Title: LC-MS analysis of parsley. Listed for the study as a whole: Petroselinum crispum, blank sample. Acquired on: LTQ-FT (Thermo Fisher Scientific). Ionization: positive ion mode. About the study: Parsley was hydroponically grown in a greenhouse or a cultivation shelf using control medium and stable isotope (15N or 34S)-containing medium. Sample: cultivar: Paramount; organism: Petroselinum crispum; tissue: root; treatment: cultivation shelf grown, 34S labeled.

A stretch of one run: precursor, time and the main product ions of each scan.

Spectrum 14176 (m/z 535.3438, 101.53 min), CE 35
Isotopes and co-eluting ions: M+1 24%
{"peaks": {"181.0096": 5, "191.1730": 3, "194.1208": 3, "207.1200": 21, "270.1290": 2, "296.3715": 3, "341.3349": 100, "343.1591": 8, "345.2278": 2, "355.2783": 3, "367.3431": 7, "369.1904": 2, "381.2789": 4, "382.4110": 3, "383.2476": 6, "397.2086": 2, "423.3793": 3, "489.7610": 2, "493.4875": 2, "517.5604": 8, "518.8499": 3}}

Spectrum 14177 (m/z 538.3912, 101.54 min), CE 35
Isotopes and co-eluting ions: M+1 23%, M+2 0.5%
{"peaks": {"197.0576": 3, "281.3479": 100, "283.3554": 7, "284.0303": 4, "299.1599": 24, "337.1144": 2, "340.0385": 3, "343.6714": 5, "372.3932": 8, "407.4757": 2, "412.3170": 3, "448.2858": 3, "457.5027": 3, "467.9492": 4, "485.3229": 13, "489.2520": 5, "492.3011": 3, "503.3130": 26, "506.3492": 11, "507.4284": 6, "520.4006": 42, "533.3602": 3}}

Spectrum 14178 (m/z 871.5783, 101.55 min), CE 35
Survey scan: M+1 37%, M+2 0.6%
{"peaks": {"533.3684": 50, "534.3820": 16, "592.5103": 20, "593.4380": 100, "594.3965": 34}}

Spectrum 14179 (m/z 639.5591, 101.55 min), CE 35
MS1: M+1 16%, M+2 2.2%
{"peaks": {"308.7748": 2, "369.3531": 11, "371.2793": 15, "387.2573": 7, "389.3436": 52, "406.8531": 25, "429.8538": 4, "603.4097": 2, "611.6367": 22, "620.7791": 12, "621.5218": 100, "622.4222": 3}}

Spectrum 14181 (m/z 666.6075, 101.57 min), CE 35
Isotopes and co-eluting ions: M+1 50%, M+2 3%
{"peaks": {"324.3904": 8, "336.3177": 10, "498.5959": 12, "505.3206": 8, "520.6034": 10, "527.5164": 12, "544.4791": 11, "561.2754": 8, "581.5761": 13, "595.6139": 12, "597.2658": 15, "599.2711": 13, "606.4332": 15, "616.8801": 8, "617.9276": 17, "631.2926": 9, "634.5192": 26, "641.2473": 12, "647.8039": 50, "648.5467": 100, "649.2308": 20, "649.8634": 11}}

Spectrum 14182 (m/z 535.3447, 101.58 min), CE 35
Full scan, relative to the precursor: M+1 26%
{"peaks": {"176.2087": 5, "181.0142": 9, "207.0822": 25, "221.2342": 4, "315.1731": 9, "340.2797": 5, "341.3354": 100, "343.1738": 8, "355.1421": 17, "357.2516": 4, "359.3146": 3, "367.4039": 6, "369.2695": 13, "383.3121": 21, "385.3851": 5, "397.2376": 10, "399.3442": 7, "439.1450": 8, "492.3145": 5, "493.2369": 3, "503.2770": 6, "517.5029": 16}}

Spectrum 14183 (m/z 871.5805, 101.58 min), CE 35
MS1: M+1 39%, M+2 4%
{"peaks": {"533.3987": 52, "534.4777": 16, "561.4332": 2, "592.5513": 20, "593.4050": 100, "594.3591": 31}}

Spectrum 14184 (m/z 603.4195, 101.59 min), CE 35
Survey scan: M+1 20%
{"peaks": {"271.1317": 2, "409.3924": 100, "557.1552": 2, "567.5062": 3, "584.8064": 16, "585.5693": 52}}

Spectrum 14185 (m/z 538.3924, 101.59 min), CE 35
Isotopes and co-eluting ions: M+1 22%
{"peaks": {"246.8401": 5, "255.1873": 3, "279.0919": 3, "281.2082": 100, "282.3416": 57, "287.2249": 4, "313.3859": 4, "345.1815": 4, "346.0734": 3, "364.3919": 3, "375.2214": 4, "426.4054": 3, "429.4800": 3, "431.8087": 3, "489.1805": 7, "503.3774": 12, "519.5474": 34, "520.4542": 54, "529.4124": 12, "530.2300": 4}}

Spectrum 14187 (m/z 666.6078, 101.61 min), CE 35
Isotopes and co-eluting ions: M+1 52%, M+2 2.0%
{"peaks": {"355.2819": 6, "359.3271": 6, "397.4109": 10, "423.0270": 5, "448.4363": 5, "478.1987": 5, "483.5374": 6, "510.2260": 6, "517.0765": 6, "544.4139": 5, "552.5130": 10, "554.6038": 8, "557.3163": 6, "564.5789": 5, "598.2365": 6, "610.3817": 10, "614.8439": 6, "618.2982": 7, "620.6266": 7, "647.6476": 31, "648.5264": 100, "649.6364": 13}}

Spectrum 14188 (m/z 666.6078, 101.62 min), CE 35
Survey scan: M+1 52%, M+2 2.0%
{"peaks": {"303.0137": 3, "328.2486": 3, "375.3983": 6, "404.7747": 4, "415.2293": 4, "426.2842": 3, "439.2615": 7, "458.5150": 3, "465.2711": 4, "477.3853": 3, "481.1536": 4, "500.3938": 5, "516.4673": 5, "535.5734": 4, "542.4684": 3, "565.5660": 8, "597.9857": 17, "599.1868": 9, "609.5984": 3, "639.2956": 5, "647.2779": 3, "649.4697": 100}}

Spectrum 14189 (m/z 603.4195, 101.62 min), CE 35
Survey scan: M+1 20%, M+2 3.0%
{"peaks": {"328.3884": 2, "364.3406": 2, "409.3656": 100, "427.2598": 2, "451.3688": 3, "584.1306": 2, "585.4269": 58, "586.4272": 3}}

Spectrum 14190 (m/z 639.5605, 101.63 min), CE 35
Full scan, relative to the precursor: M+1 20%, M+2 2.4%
{"peaks": {"190.8581": 4, "217.2768": 2, "249.2909": 4, "333.6578": 3, "341.3312": 2, "369.2006": 10, "371.3937": 15, "387.2244": 8, "389.2582": 47, "406.4022": 4, "407.0198": 22, "423.3571": 2, "493.3285": 2, "593.1929": 3, "603.6143": 4, "611.5418": 21, "621.4941": 100, "622.2763": 3}}

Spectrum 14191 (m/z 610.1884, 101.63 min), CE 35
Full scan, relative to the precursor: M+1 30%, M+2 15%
{"peaks": {"221.1162": 6, "267.0227": 19, "268.0784": 7, "281.0952": 10, "282.1582": 4, "285.0378": 3, "355.0729": 100, "356.0602": 55, "370.9668": 4, "532.3711": 4, "550.3646": 4, "576.9907": 2, "592.5051": 8, "593.4166": 3}}

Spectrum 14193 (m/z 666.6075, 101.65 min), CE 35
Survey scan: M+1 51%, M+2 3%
{"peaks": {"225.0093": 19, "297.3170": 13, "303.3460": 12, "305.9202": 8, "310.2582": 8, "411.3763": 10, "467.6848": 16, "486.4279": 9, "498.7324": 11, "544.5934": 8, "548.2583": 16, "573.8135": 8, "574.8487": 12, "581.3115": 8, "603.6527": 10, "606.4847": 9, "613.2795": 11, "620.8058": 20, "630.5966": 14, "635.5583": 8, "647.7292": 93, "648.8401": 100}}

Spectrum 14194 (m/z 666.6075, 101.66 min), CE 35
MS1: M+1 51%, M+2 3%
{"peaks": {"379.2354": 9, "382.4012": 6, "389.2809": 4, "407.0067": 5, "452.5127": 3, "471.7401": 6, "498.4149": 4, "523.5340": 4, "537.4674": 4, "545.4083": 4, "549.5411": 6, "578.5735": 3, "598.2385": 9, "621.7304": 5, "622.4311": 5, "623.8124": 4, "631.6234": 7, "635.5809": 6, "639.7026": 8, "649.0026": 28, "649.6354": 100, "650.5976": 6}}

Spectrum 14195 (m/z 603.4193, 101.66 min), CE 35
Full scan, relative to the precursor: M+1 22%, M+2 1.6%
{"peaks": {"345.4053": 2, "409.3478": 100, "420.3883": 3, "428.3401": 3, "451.2703": 5, "477.2992": 7, "540.4503": 3, "553.4345": 3, "557.8012": 4, "567.3136": 4, "568.4797": 2, "584.7769": 8, "585.5869": 64}}

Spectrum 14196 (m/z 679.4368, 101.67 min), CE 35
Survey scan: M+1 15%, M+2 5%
{"peaks": {"414.4577": 4, "491.3945": 7, "499.5026": 10, "500.5767": 18, "501.5159": 8, "529.5543": 11, "531.5024": 5, "533.5056": 5, "557.4650": 22, "558.5322": 6, "575.5372": 39, "583.4750": 7, "593.5056": 19, "603.4616": 14, "611.6354": 7, "612.5696": 10, "629.5043": 100, "643.4907": 5, "644.5491": 5, "647.4920": 11, "660.5270": 7, "661.5868": 73}}

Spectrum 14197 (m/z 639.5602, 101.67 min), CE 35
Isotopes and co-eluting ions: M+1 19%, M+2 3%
{"peaks": {"189.1331": 3, "345.2475": 3, "358.9657": 3, "369.4003": 11, "371.3083": 27, "387.1879": 6, "389.3791": 57, "391.1512": 4, "406.9656": 24, "430.1825": 2, "467.4505": 2, "527.2850": 2, "535.3046": 3, "551.4841": 3, "563.2307": 6, "589.3048": 2, "593.5920": 4, "595.4698": 3, "603.4134": 4, "611.5687": 30, "620.8271": 20, "621.6079": 100}}

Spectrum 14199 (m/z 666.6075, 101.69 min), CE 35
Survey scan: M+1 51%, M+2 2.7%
{"peaks": {"224.9561": 12, "287.0445": 8, "309.2175": 10, "407.0502": 8, "415.4534": 7, "418.3069": 7, "443.2480": 6, "465.2532": 10, "495.3517": 11, "519.3404": 9, "522.5781": 6, "554.0409": 8, "569.3029": 18, "598.3586": 7, "608.4650": 6, "617.3859": 11, "631.5700": 12, "635.3275": 6, "643.9271": 8, "648.9180": 23, "649.5670": 100, "650.2782": 21}}

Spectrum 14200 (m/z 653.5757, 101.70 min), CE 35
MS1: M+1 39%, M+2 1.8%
{"peaks": {"200.9468": 34, "204.8734": 14, "215.0879": 17, "271.1602": 30, "273.1339": 14, "319.0385": 12, "333.3577": 22, "341.3833": 15, "355.3606": 16, "369.4286": 20, "371.2988": 11, "373.1578": 11, "382.7883": 12, "383.4696": 100, "389.2576": 41, "401.4205": 32, "406.8788": 23, "435.4936": 11, "439.3729": 11, "521.3533": 32, "634.7005": 47, "635.5711": 90}}

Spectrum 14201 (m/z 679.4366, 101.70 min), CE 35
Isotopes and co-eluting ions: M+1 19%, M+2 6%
{"peaks": {"363.3420": 5, "414.2230": 5, "474.4218": 5, "491.4215": 9, "499.4246": 11, "500.4782": 15, "501.5411": 8, "529.5160": 10, "533.4581": 8, "557.4452": 19, "558.4179": 7, "575.4926": 38, "584.5682": 5, "585.5136": 5, "593.6172": 18, "603.5361": 11, "611.5479": 6, "612.5468": 11, "629.5463": 100, "644.5154": 6, "647.5783": 10, "661.4119": 74}}

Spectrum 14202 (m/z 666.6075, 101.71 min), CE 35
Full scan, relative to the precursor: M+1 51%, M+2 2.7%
{"peaks": {"344.8716": 6, "407.3555": 23, "415.3866": 8, "416.7408": 6, "423.2921": 9, "424.4626": 11, "435.9866": 7, "490.4255": 8, "497.8128": 6, "545.3200": 6, "587.5549": 9, "601.6440": 7, "609.2823": 7, "619.3799": 15, "621.7459": 10, "622.7973": 25, "623.8237": 6, "627.0569": 10, "636.3989": 6, "637.1379": 9, "649.8715": 24, "650.6840": 100}}

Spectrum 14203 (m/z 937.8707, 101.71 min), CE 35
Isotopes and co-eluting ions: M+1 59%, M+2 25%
{"peaks": {"310.8040": 7, "332.9348": 7, "417.1866": 100, "431.0760": 68, "458.0570": 5, "504.2654": 9, "526.6272": 15, "655.7203": 9, "685.8701": 11, "723.3096": 18, "753.4555": 9, "777.2278": 8, "779.4481": 7, "803.4272": 7, "863.4568": 8, "889.6140": 13, "904.8419": 13, "919.9923": 6}}

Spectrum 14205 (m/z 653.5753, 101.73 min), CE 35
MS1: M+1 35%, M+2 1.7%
{"peaks": {"201.1197": 15, "205.0083": 12, "215.0875": 18, "219.0442": 9, "229.0747": 8, "233.1276": 9, "257.1741": 7, "271.2122": 31, "272.1261": 13, "299.1257": 7, "313.2379": 9, "333.2258": 7, "355.3694": 22, "371.3422": 8, "383.2910": 100, "389.4247": 19, "401.2856": 41, "407.0830": 15, "521.2875": 17, "617.4299": 7, "634.9446": 42, "635.7327": 59}}

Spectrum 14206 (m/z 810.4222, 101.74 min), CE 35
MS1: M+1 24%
{"peaks": {"388.3558": 4, "430.5113": 3, "431.4319": 3, "493.2999": 9, "501.4388": 4, "550.3326": 5, "566.3559": 2, "568.3387": 100, "580.3129": 4, "735.4987": 7, "792.6273": 3}}

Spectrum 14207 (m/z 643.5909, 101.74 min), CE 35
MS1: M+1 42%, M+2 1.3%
{"peaks": {"204.2425": 13, "336.8145": 13, "337.7045": 15, "349.3080": 22, "373.1265": 21, "434.7400": 17, "441.5090": 35, "464.4929": 14, "467.0165": 17, "495.5600": 13, "515.1161": 17, "540.1434": 15, "545.1630": 27, "546.4154": 13, "549.2610": 14, "577.3337": 19, "585.4258": 19, "608.2779": 43, "609.6134": 14, "613.3862": 38, "626.4594": 100, "627.2615": 42}}

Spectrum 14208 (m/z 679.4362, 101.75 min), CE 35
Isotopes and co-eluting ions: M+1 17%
{"peaks": {"491.4434": 7, "499.4974": 10, "500.4689": 18, "501.4625": 9, "515.5231": 4, "529.5448": 9, "533.5349": 8, "557.4767": 18, "558.4611": 7, "575.4568": 45, "586.4767": 4, "593.5067": 22, "603.5997": 6, "611.4772": 8, "612.5687": 15, "623.4100": 10, "629.4878": 100, "643.5724": 4, "644.5175": 6, "647.5294": 13, "660.6110": 9, "661.5123": 52}}

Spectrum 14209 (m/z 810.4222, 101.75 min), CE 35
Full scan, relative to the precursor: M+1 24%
{"peaks": {"388.2936": 3, "431.3861": 3, "493.3176": 8, "501.4937": 3, "550.4004": 5, "551.3549": 2, "568.3458": 100, "569.4581": 21, "580.3124": 4, "630.4195": 2, "735.4284": 7, "736.4954": 3, "792.4599": 3, "793.5417": 2}}

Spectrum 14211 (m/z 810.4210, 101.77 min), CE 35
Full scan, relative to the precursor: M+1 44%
{"peaks": {"388.2929": 4, "431.3940": 2, "465.3435": 2, "493.3657": 9, "501.4572": 3, "550.3091": 4, "566.3863": 2, "568.2913": 100, "580.3788": 3, "630.3698": 3, "735.4761": 9, "792.5420": 4}}

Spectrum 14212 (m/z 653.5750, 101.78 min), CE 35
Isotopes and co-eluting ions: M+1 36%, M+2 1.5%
{"peaks": {"186.9490": 12, "190.8823": 9, "201.0666": 21, "205.0801": 10, "215.1326": 19, "219.0291": 10, "233.1263": 11, "242.9769": 7, "271.1299": 14, "272.1863": 9, "333.3454": 14, "341.2421": 7, "355.2661": 24, "369.2719": 12, "383.3727": 100, "389.4128": 28, "401.2681": 22, "407.0188": 10, "521.0757": 17, "622.1074": 8, "634.4918": 21, "635.5746": 84}}

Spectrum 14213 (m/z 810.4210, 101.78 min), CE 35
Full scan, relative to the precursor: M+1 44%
{"peaks": {"388.2180": 4, "422.3167": 2, "431.4457": 2, "465.3633": 2, "493.3326": 8, "494.3959": 2, "501.4637": 3, "550.3689": 5, "551.3562": 2, "560.3338": 2, "568.3414": 100, "569.3329": 21, "580.3126": 4, "630.2731": 3, "735.4417": 7, "736.4505": 3, "792.4552": 3}}

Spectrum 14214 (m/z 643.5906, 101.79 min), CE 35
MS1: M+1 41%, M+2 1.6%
{"peaks": {"328.2112": 10, "346.3951": 10, "356.9480": 23, "377.3037": 10, "452.3203": 16, "459.1678": 23, "498.1434": 18, "499.4044": 12, "523.4586": 10, "541.9176": 12, "545.2460": 13, "555.1760": 9, "559.3694": 16, "586.5823": 11, "598.8464": 9, "600.8835": 22, "601.7719": 14, "609.3884": 16, "613.2977": 18, "615.5641": 9, "626.4284": 100, "627.3419": 41}}

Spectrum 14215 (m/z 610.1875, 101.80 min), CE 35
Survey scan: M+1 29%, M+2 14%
{"peaks": {"221.1047": 5, "267.0175": 19, "281.1566": 9, "284.9254": 3, "355.0997": 100, "371.1043": 5, "577.0184": 3, "591.4034": 6}}

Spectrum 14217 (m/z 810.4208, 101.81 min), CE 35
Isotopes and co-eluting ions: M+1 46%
{"peaks": {"388.2842": 4, "431.3963": 3, "493.3791": 9, "501.4114": 3, "550.3047": 5, "568.3038": 100, "580.4081": 4, "630.3355": 2, "735.5659": 6, "792.5741": 4}}

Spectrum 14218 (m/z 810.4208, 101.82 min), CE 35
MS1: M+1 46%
{"peaks": {"388.2561": 4, "431.4260": 3, "465.3486": 2, "493.2997": 8, "501.4733": 3, "550.3864": 4, "551.3714": 2, "568.3570": 100, "569.4547": 21, "580.3378": 4, "630.2045": 3, "735.4189": 8, "736.5169": 2, "792.4785": 4}}

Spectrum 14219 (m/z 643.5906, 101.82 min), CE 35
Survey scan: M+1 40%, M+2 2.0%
{"peaks": {"181.1589": 12, "325.2867": 16, "327.2918": 17, "364.8512": 47, "388.0161": 18, "433.2715": 24, "438.4872": 12, "444.5101": 12, "458.9774": 14, "470.4393": 17, "500.1334": 19, "535.4223": 16, "544.9562": 44, "557.2704": 70, "577.6009": 33, "595.4835": 13, "608.3564": 25, "609.1567": 19, "612.7016": 43, "616.6751": 29, "626.4937": 100, "627.6422": 33}}

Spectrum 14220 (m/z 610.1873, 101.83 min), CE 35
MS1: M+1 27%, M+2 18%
{"peaks": {"221.1299": 5, "267.0226": 17, "281.1791": 11, "285.0045": 3, "355.0970": 100, "371.1659": 4, "591.5400": 7, "592.6098": 3, "593.2462": 2}}

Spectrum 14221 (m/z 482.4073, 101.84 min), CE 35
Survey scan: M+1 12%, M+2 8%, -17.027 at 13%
{"peaks": {"177.1885": 2, "283.2208": 68, "465.3075": 100}}

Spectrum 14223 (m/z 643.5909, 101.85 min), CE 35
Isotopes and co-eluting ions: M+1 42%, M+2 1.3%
{"peaks": {"235.9041": 8, "248.9253": 9, "323.8508": 8, "361.1185": 9, "371.3435": 13, "372.3535": 14, "420.1772": 10, "434.1385": 11, "451.4387": 9, "467.4731": 11, "479.2593": 8, "507.5043": 8, "515.5479": 15, "537.4388": 8, "554.1494": 18, "573.4001": 8, "587.1926": 12, "593.6016": 10, "607.2357": 11, "611.4048": 25, "625.4013": 100, "626.2866": 37}}

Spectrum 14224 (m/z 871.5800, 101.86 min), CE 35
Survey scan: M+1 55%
{"peaks": {"533.3856": 57, "561.2748": 2, "592.5146": 25, "593.4026": 100}}

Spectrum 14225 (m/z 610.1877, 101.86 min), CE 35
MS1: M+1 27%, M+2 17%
{"peaks": {"221.0597": 5, "267.0307": 17, "281.0965": 7, "284.9526": 2, "355.0748": 100, "371.0188": 5, "415.1340": 4, "576.8692": 2, "591.4662": 6, "592.5989": 4}}

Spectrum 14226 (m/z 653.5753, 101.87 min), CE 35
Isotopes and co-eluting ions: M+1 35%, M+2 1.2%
{"peaks": {"201.0986": 26, "202.0403": 8, "204.9758": 12, "215.0766": 19, "219.0723": 7, "228.9571": 9, "233.0953": 9, "327.3615": 8, "333.1804": 14, "341.2120": 7, "355.3725": 17, "369.3265": 12, "373.1957": 8, "383.3424": 100, "384.3620": 22, "389.3255": 29, "401.3111": 28, "402.3940": 9, "406.8033": 10, "635.6069": 25, "636.6679": 20, "646.4230": 8}}

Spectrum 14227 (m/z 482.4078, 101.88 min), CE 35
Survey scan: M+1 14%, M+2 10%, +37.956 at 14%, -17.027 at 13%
{"peaks": {"283.2412": 82, "441.9434": 3, "450.8775": 3, "463.9228": 6, "464.5290": 9, "465.2479": 100}}

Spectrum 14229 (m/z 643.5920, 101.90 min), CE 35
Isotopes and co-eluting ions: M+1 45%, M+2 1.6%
{"peaks": {"312.6830": 9, "320.0838": 6, "358.1399": 6, "414.8071": 6, "433.9672": 7, "447.4298": 6, "480.7106": 7, "515.3707": 20, "525.6024": 6, "536.7199": 6, "566.9813": 6, "581.7681": 6, "583.3156": 6, "585.5211": 16, "587.0961": 8, "593.2274": 6, "597.8012": 13, "600.2086": 11, "608.8275": 6, "614.4800": 8, "625.2684": 100, "626.1243": 39}}

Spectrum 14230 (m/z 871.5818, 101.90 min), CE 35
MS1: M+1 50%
{"peaks": {"533.3866": 56, "592.5104": 22, "593.4178": 100}}

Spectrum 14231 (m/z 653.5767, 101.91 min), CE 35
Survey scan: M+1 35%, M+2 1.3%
{"peaks": {"186.9403": 8, "201.0851": 36, "215.0105": 21, "219.0594": 16, "229.1346": 12, "233.1431": 15, "313.1392": 7, "327.2089": 15, "333.2574": 11, "341.2775": 18, "342.3050": 7, "355.3595": 21, "369.3041": 14, "371.3925": 16, "383.2957": 100, "384.3461": 22, "389.2286": 16, "401.2768": 32, "402.3899": 12, "407.0255": 8, "635.5516": 23, "636.5095": 32}}

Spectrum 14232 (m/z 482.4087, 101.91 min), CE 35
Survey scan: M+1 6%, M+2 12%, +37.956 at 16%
{"peaks": {"283.1793": 73, "451.2266": 2, "465.1322": 100}}

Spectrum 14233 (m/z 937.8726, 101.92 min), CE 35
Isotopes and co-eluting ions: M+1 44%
{"peaks": {"415.2015": 7, "417.2928": 100, "431.2078": 46, "435.4277": 24, "449.3218": 18, "453.3278": 7, "458.4955": 6, "581.6033": 6, "610.1936": 8, "656.9755": 8, "659.6324": 7, "669.3522": 10, "710.1281": 11, "811.6658": 8, "826.8468": 6, "851.8391": 11, "875.8298": 14, "876.7943": 6, "893.5207": 19, "909.5413": 6, "910.7589": 7, "919.8753": 28}}

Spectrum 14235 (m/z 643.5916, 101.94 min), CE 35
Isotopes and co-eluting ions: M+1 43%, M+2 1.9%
{"peaks": {"221.0704": 14, "316.7784": 7, "336.1767": 8, "355.3249": 8, "359.0892": 8, "371.3838": 16, "391.3933": 22, "426.4936": 9, "450.4593": 8, "457.4926": 8, "475.4174": 9, "553.3871": 16, "573.1835": 11, "585.6747": 7, "597.6024": 13, "599.7143": 15, "601.7487": 14, "607.6389": 13, "608.9557": 13, "611.2238": 9, "625.4327": 100, "626.4316": 59}}

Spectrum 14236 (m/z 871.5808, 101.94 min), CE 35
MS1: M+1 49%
{"peaks": {"533.3713": 55, "561.3557": 2, "592.5320": 24, "593.4082": 100}}

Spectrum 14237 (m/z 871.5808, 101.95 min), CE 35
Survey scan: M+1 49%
{"peaks": {"533.4094": 48, "534.4064": 16, "561.4269": 2, "592.5470": 20, "593.4261": 100, "594.4124": 29}}

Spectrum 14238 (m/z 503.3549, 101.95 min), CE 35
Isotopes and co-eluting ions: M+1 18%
{"peaks": {"157.1480": 6, "167.0997": 6, "179.1393": 8, "181.0965": 6, "190.1850": 6, "191.0395": 9, "204.2065": 7, "207.0515": 5, "235.2258": 6, "260.1816": 6, "261.0725": 9, "305.1735": 8, "309.3457": 8, "331.3134": 8, "337.2563": 8, "353.3426": 11, "374.7152": 6, "390.9062": 15, "405.2478": 7, "467.4899": 11, "475.4091": 14, "485.4794": 100}}

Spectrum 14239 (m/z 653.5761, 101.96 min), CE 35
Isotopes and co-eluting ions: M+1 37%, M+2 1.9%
{"peaks": {"187.1207": 12, "201.0792": 31, "205.0758": 7, "215.1047": 22, "219.0029": 16, "233.0903": 7, "247.1251": 7, "313.2688": 10, "319.3035": 7, "333.2396": 13, "341.2850": 19, "355.3431": 25, "369.2354": 16, "373.2924": 8, "383.2697": 100, "384.3124": 30, "389.2266": 24, "401.3256": 33, "402.4446": 11, "407.1509": 7, "635.7612": 24, "636.4453": 24}}

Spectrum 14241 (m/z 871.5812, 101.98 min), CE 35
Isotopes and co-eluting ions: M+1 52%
{"peaks": {"533.3867": 50, "534.4068": 15, "561.3630": 2, "592.5652": 20, "593.4228": 100, "594.3850": 32}}

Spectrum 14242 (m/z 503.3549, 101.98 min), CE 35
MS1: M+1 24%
{"peaks": {"205.1284": 7, "207.0334": 10, "219.0452": 15, "229.1857": 18, "235.0476": 8, "236.9803": 6, "251.1504": 6, "255.2126": 9, "261.1975": 14, "273.2138": 11, "279.3217": 6, "280.9507": 16, "295.2491": 6, "307.1958": 7, "345.4239": 7, "359.2228": 8, "373.2924": 9, "391.2338": 8, "439.5058": 7, "467.4345": 12, "475.4953": 16, "485.3886": 100}}

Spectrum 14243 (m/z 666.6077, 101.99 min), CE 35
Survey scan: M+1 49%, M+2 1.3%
{"peaks": {"207.0027": 5, "211.1612": 5, "255.0869": 5, "311.1782": 4, "346.1442": 5, "390.2294": 11, "406.7833": 5, "429.4478": 5, "587.2709": 7, "600.4465": 11, "605.3185": 15, "613.6893": 4, "618.7418": 9, "619.4979": 6, "626.3969": 6, "633.2790": 13, "636.5373": 9, "637.2834": 5, "640.4398": 6, "650.4537": 100, "651.3725": 5, "660.0168": 7}}

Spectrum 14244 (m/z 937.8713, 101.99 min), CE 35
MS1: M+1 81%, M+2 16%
{"peaks": {"336.7573": 9, "417.2499": 100, "423.3810": 9, "431.1523": 41, "435.3243": 21, "458.0748": 9, "472.3994": 8, "539.5266": 6, "547.5990": 6, "562.7515": 6, "659.3593": 14, "685.4941": 5, "724.0921": 6, "727.6797": 7, "764.8596": 6, "862.6019": 8, "890.3878": 6, "902.9820": 6, "903.7960": 17, "905.7474": 7, "919.4614": 11, "920.3586": 19}}

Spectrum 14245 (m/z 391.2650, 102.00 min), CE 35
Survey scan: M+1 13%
{"peaks": {"148.9913": 5, "159.0732": 4, "193.1204": 6, "197.0735": 4, "199.0523": 12, "200.1839": 6, "203.1805": 6, "213.2040": 5, "225.1882": 8, "231.0738": 9, "279.1335": 7, "283.1847": 4, "289.2731": 5, "293.2980": 5, "297.2511": 4, "307.3048": 7, "335.3484": 63, "345.3980": 12, "355.4221": 11, "363.2984": 100, "372.7245": 8, "373.3284": 50}}

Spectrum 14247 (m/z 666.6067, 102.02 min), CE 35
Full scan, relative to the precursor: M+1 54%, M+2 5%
{"peaks": {"339.8279": 8, "379.2183": 9, "401.4254": 6, "452.5217": 7, "459.1888": 5, "498.4363": 16, "513.5533": 8, "520.5914": 6, "551.3615": 8, "571.2916": 9, "575.8723": 7, "581.8024": 8, "584.6191": 5, "603.3710": 6, "606.7482": 8, "607.5617": 21, "617.4089": 6, "631.3599": 9, "634.4236": 5, "647.6675": 40, "648.6743": 100, "649.3725": 16}}

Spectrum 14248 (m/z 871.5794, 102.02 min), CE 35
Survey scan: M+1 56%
{"peaks": {"533.4094": 46, "534.4051": 16, "592.4230": 14, "593.4238": 100, "594.3665": 28}}

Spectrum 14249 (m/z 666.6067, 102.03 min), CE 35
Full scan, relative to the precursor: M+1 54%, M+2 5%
{"peaks": {"276.3063": 7, "291.2007": 7, "311.3673": 25, "372.3970": 9, "377.4497": 6, "380.3294": 7, "385.3824": 9, "389.3360": 15, "408.1293": 6, "473.2471": 6, "500.5197": 13, "591.4240": 15, "593.2881": 12, "609.3595": 14, "619.2034": 6, "622.7406": 22, "630.8777": 8, "633.3536": 10, "639.5906": 13, "640.4514": 9, "649.6063": 32, "650.6320": 100}}

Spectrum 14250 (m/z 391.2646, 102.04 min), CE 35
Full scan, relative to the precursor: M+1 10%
{"peaks": {"148.9813": 5, "158.9775": 6, "171.1570": 6, "183.0885": 4, "193.2377": 10, "197.1351": 5, "199.1904": 13, "200.1153": 8, "203.2012": 5, "207.1285": 5, "213.1000": 6, "225.2273": 7, "231.1686": 10, "233.1251": 4, "279.1804": 9, "293.3567": 4, "307.3165": 8, "335.3884": 61, "345.4199": 10, "355.4078": 8, "363.2505": 100, "373.2498": 59}}
